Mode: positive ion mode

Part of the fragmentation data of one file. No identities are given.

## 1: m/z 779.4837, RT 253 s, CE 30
- 767.5070 76
- 726.4811 1000
- 724.4839 410
- 608.5671 90
- 432.6934 96
- 376.7330 75
- 374.7352 172
- 372.7380 86
- 258.8179 285
- 256.8206 420
- 254.8238 162
- 226.8563 102
- 200.8590 104
- 198.8621 262
- 196.8651 147
- 140.9036 96
- 138.9065 91
- 82.9450 319

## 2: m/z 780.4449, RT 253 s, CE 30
- 780.4453 1000
- 722.4888 65
- 664.5281 309
- 662.5314 122
- 430.6964 88
- 374.7354 51
- 372.7379 117
- 370.7407 54
- 314.7798 94
- 312.7827 64
- 256.8206 324
- 254.8237 328
- 226.8556 104
- 198.8621 196
- 196.8651 238
- 140.9034 66
- 138.9064 102
- 82.9450 173

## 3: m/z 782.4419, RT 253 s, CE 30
- 782.4421 1000
- 724.4855 61
- 666.5258 242
- 664.5283 181
- 432.6940 99
- 430.6975 84
- 374.7352 114
- 372.7383 122
- 314.7795 134
- 258.8177 170
- 256.8206 411
- 254.8238 233
- 226.8490 177
- 198.8622 230
- 196.8651 207
- 140.9035 80
- 138.9065 100
- 82.9450 230

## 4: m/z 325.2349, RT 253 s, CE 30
- 325.2343 1000
- 226.8568 350
- 226.8393 261

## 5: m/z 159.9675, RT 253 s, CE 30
- 116.0470 1000
- 88.0757 54

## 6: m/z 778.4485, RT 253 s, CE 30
- 778.4479 1000
- 720.4893 84
- 672.5161 75
- 670.5195 159
- 662.5308 347
- 430.6976 113
- 428.6992 87
- 372.7379 104
- 370.7411 131
- 314.7797 83
- 312.7823 127
- 256.8207 245
- 254.8236 467
- 226.8548 109
- 198.8621 135
- 196.8651 339
- 138.9064 146
- 82.9450 132

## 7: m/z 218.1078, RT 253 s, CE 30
- 218.1534 349
- 218.1075 1000
- 218.0786 100

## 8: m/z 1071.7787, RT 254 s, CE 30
- 969.7980 167
- 935.8008 200
- 901.8090 146
- 867.8151 125
- 833.8250 147
- 566.8879 78
- 488.8723 89
- 430.9140 206
- 420.8853 170
- 362.9263 180
- 352.8980 91
- 226.9513 975
- 226.8533 938
- 226.8482 1000
- 226.8450 518
- 226.8376 129
- 216.9229 188
- 158.9640 434

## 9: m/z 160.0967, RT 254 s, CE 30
- 160.0970 1000
- 142.0863 16
- 114.0914 22
- 100.0758 17
- 88.0758 55
- 72.0809 40

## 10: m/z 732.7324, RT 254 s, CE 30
- 664.7457 349
- 606.7876 134
- 596.7578 475
- 538.7977 144
- 528.7703 247
- 470.8133 140
- 460.7839 111
- 266.8500 158
- 226.9512 264
- 226.8489 495
- 218.9195 251
- 216.9226 868
- 208.8902 153
- 206.8941 193
- 158.9641 171
- 90.9767 478
- 82.9451 351
- 80.9480 1000

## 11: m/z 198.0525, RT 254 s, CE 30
- 198.0526 1000
- 170.0837 15

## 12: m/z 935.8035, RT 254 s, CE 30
- 692.8347 80
- 488.8716 112
- 430.9136 196
- 420.8855 217
- 362.9261 203
- 352.8965 107
- 226.9514 1000
- 226.8633 104
- 226.8586 411
- 226.8491 766
- 226.8426 615
- 216.9226 231
- 158.9641 494

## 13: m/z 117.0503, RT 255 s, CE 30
- 117.0503 1000
- 100.0758 208
- 72.0808 273
- 71.0686 246
- 70.0652 159

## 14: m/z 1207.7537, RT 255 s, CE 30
- 1105.7693 131
- 1071.7761 180
- 1037.7771 117
- 1003.7928 198
- 226.9520 362
- 226.8712 170
- 226.8593 610
- 226.8416 1000
- 216.9226 142
- 158.9644 189

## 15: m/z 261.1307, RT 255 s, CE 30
- 261.1308 1000
- 226.8545 66
- 226.8487 46
- 226.8392 20
- 216.1017 35

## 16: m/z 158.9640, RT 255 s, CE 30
- 90.9767 1000

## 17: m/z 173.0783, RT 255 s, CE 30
- 173.0784 1000
- 146.0709 8
- 137.0710 8

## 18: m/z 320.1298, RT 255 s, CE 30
- 320.1297 514
- 226.8603 77
- 226.8443 348
- 183.0824 157
- 182.0786 178
- 161.0402 979
- 160.0368 1000
- 117.0503 305
- 116.0470 499

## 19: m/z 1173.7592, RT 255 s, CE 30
- 1071.7830 187
- 1037.7850 277
- 1003.7906 224
- 969.7968 224
- 935.8045 110
- 901.8118 85
- 556.8615 83
- 430.9139 139
- 420.8840 96
- 362.9248 140
- 226.9512 729
- 226.8497 1000
- 226.8237 87
- 216.9228 127
- 158.9640 271

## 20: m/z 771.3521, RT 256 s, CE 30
- 702.8636 84
- 634.8760 199
- 566.8885 240
- 498.9012 341
- 430.9136 200
- 362.9264 134
- 226.9514 1000
- 158.9641 444
- 90.9767 637

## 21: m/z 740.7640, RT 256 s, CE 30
- 672.7771 222
- 614.8170 104
- 604.7897 423
- 546.8301 125
- 536.8020 259
- 478.8433 189
- 468.8149 147
- 410.8560 91
- 400.8284 52
- 342.8690 69
- 226.9515 344
- 226.8563 154
- 226.8387 91
- 216.9227 1000
- 206.8938 207
- 158.9641 184
- 90.9767 409
- 80.9480 837

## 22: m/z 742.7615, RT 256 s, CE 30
- 674.7739 418
- 616.8144 89
- 606.7866 598
- 548.8280 135
- 538.7994 443
- 480.8402 145
- 470.8127 179
- 402.8242 105
- 226.9516 463
- 226.8535 293
- 218.9196 486
- 216.9226 1000
- 208.8909 171
- 206.8934 112
- 158.9640 290
- 90.9767 623
- 82.9450 483
- 80.9479 841

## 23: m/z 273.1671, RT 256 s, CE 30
- 273.1674 1000
- 255.1745 79
- 226.8529 137
- 226.8453 49

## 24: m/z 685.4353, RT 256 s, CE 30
- 685.4370 1000
- 616.8174 38
- 548.8286 112
- 480.8421 62
- 422.8822 39
- 420.8859 58
- 412.8528 122
- 226.9516 133
- 226.8489 125
- 218.9196 144
- 216.9225 132
- 158.9641 94
- 90.9767 197
- 82.9450 122
- 80.9479 118

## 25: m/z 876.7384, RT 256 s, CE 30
- 808.7539 176
- 750.7951 76
- 740.7647 539
- 682.8061 101
- 672.7765 430
- 614.8181 153
- 604.7880 264
- 410.8571 91
- 400.8279 115
- 352.8974 87
- 342.8693 148
- 274.8815 86
- 226.9514 462
- 226.8593 137
- 226.8433 366
- 216.9227 1000
- 206.8940 160
- 158.9642 225

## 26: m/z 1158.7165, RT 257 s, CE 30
- 1090.7295 243
- 1022.7419 598
- 988.7504 111
- 954.7543 561
- 886.7669 738
- 818.7796 214
- 750.7925 178
- 478.8444 104
- 420.8850 376
- 410.8560 351
- 362.9268 111
- 352.8975 462
- 342.8687 203
- 226.9514 805
- 226.8564 86
- 226.8445 311
- 216.9226 1000
- 158.9642 440

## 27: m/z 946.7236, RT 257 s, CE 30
- 878.7377 273
- 810.7472 683
- 752.7910 157
- 742.7610 658
- 684.8037 190
- 674.7736 604
- 412.8527 198
- 402.8245 191
- 352.8977 146
- 344.8662 247
- 342.8682 147
- 226.9514 791
- 226.8542 570
- 226.8384 167
- 218.9197 551
- 216.9226 1000
- 208.8912 138
- 158.9640 375

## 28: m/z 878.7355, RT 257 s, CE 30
- 810.7485 252
- 742.7622 725
- 674.7739 587
- 616.8147 177
- 614.8199 102
- 606.7861 395
- 538.8000 93
- 412.8535 118
- 402.8240 117
- 344.8666 105
- 334.8379 98
- 226.9515 599
- 226.8600 206
- 226.8426 467
- 218.9194 430
- 216.9226 1000
- 208.8910 146
- 158.9641 347

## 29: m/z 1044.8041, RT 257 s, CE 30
- 908.8302 234
- 840.8418 192
- 772.8550 320
- 770.8512 122
- 704.8676 109
- 430.9137 102
- 362.9264 299
- 228.9557 169
- 227.9550 105
- 226.9514 1000
- 226.8616 116
- 226.8576 295
- 226.8539 522
- 226.8493 610
- 226.8467 490
- 226.8433 376
- 226.8397 222
- 158.9641 466

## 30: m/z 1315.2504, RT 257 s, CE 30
- 1246.7621 72
- 1178.7748 246
- 1144.7806 89
- 1110.7872 294
- 1076.7937 70
- 1042.7998 402
- 974.8123 207
- 906.8247 197
- 838.8377 65
- 770.8504 79
- 498.9010 86
- 430.9136 463
- 362.9263 453
- 294.9389 69
- 226.9514 1000
- 226.8530 99
- 226.8494 183
- 158.9641 455
